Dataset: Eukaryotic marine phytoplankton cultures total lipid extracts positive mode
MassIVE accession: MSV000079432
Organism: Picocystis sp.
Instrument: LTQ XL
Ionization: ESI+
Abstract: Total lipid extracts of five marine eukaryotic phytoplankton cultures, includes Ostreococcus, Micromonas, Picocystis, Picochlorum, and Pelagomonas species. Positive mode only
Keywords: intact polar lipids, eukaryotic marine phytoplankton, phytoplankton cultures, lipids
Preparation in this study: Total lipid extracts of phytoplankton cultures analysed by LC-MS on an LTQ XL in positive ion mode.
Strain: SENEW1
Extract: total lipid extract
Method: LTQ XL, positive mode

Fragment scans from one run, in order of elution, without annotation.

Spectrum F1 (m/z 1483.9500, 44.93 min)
473.3284	233
906.8044	707
1157.6444	434
1170.8718	370
1227.4038	250
1283.2313	270
1288.9407	393
1339.9185	291
1344.4064	447
1355.4023	239
1357.6355	359
1358.6010	257
1383.4680	321
1388.1360	209
1394.0740	678
1395.4521	317
1403.3203	680
1414.0868	425
1427.3373	241
1438.6461	491
1441.9929	501
1444.1964	581
1448.1693	332
1452.4139	1000
1453.4730	534
1455.4017	368
1456.7911	509
1463.9276	244

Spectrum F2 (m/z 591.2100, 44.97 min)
177.0793	712
217.7856	76
219.0113	156
221.0883	390
223.2063	157
245.1831	80
265.0592	908
267.2189	138
283.2128	74
307.3207	317
309.2176	794
327.1678	434
353.2005	984
371.2429	214
395.4190	69
397.2151	508
399.3502	72
415.1924	206
441.2714	282
459.3115	343
485.2657	282
503.2649	946
504.4866	90
515.8318	77
547.2774	1000
572.7685	121
573.4187	224
581.5661	152

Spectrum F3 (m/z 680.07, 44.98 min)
544.8957	53
610.7308	70
612.7881	83
619.1436	153
620.4407	72
623.3289	43
632.8362	48
661.1345	48
662.7484	158
663.3654	1000

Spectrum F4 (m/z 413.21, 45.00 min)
170.9323	109
189.0253	109
301.0845	1000
302.1481	160
344.7740	52

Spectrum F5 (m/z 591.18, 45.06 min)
175.1581	123
176.9571	737
218.8258	97
221.0065	438
223.1342	70
265.1567	320
267.1814	98
283.0071	104
307.2994	211
308.9701	666
311.3541	67
327.2019	180
353.1176	779
355.3582	60
371.2581	298
397.2597	358
415.2379	117
441.1628	226
459.2654	225
485.1481	229
503.1663	1000
528.9362	80
547.1472	919
572.3744	52
573.2363	349

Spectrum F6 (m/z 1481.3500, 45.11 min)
923.5999	54
1179.7856	42
1197.6763	52
1283.8802	81
1288.0251	85
1346.6346	55
1378.5499	132
1386.0238	66
1397.4119	121
1413.6279	50
1433.1888	58
1444.3595	1000
1446.9279	293

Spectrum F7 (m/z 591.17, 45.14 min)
175.1375	86
177.0171	441
219.0325	74
221.0976	541
223.0715	79
239.1874	110
254.9276	42
265.0289	317
283.2221	124
292.8312	42
307.3173	41
309.1781	499
311.0802	94
327.2295	215
353.1745	328
371.2995	100
397.0446	355
415.3234	203
441.0944	287
459.2871	377
485.2101	238
503.3106	552
547.3093	1000
573.1843	176

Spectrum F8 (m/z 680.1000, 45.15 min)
544.7104	68
610.7862	59
612.8161	77
619.2305	139
620.3071	56
621.1306	77
661.3153	47
662.7319	113
663.3348	1000

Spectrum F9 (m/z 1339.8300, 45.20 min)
758.3564	99
865.3798	116
885.3595	129
1061.4209	101
1108.5001	123
1141.0815	168
1179.9047	101
1186.2653	185
1190.0448	220
1205.6033	118
1237.3304	312
1249.6936	94
1270.1454	327
1270.9653	248
1281.5463	132
1292.2593	104
1295.8293	181
1299.8718	1000
1302.0122	613
1308.4965	505
1311.9717	117
1313.0648	259
1315.1683	191
1316.0936	151
1320.9348	112
1322.1248	196
1322.8400	157
1329.3793	174

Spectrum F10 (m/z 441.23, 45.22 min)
170.9554	104
304.8102	53
315.0853	1000
316.2762	134
324.9478	43
326.8624	71
354.8833	43
367.8479	60
372.1209	70
372.8959	240
373.7159	47
379.6742	100
380.8265	138
383.0307	153
384.0987	227
385.1533	42
394.9501	137
404.9585	72
423.0739	94
424.1831	53

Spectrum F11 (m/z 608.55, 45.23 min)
183.9594	161
551.1285	52
591.2341	1000
592.3488	185

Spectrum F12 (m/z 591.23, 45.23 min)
175.1225	269
177.0220	726
219.0486	73
221.0635	632
223.0679	155
239.2196	55
265.0402	1000
267.2399	147
283.0095	148
307.1406	212
309.1684	684
311.1119	265
327.1058	252
353.0699	670
355.1053	116
371.2866	312
397.1232	653
415.1414	322
415.8801	58
441.2111	252
459.2840	341
485.1198	499
503.2477	929
522.7116	50
529.1904	141
547.2751	917
554.9327	100
573.3195	440
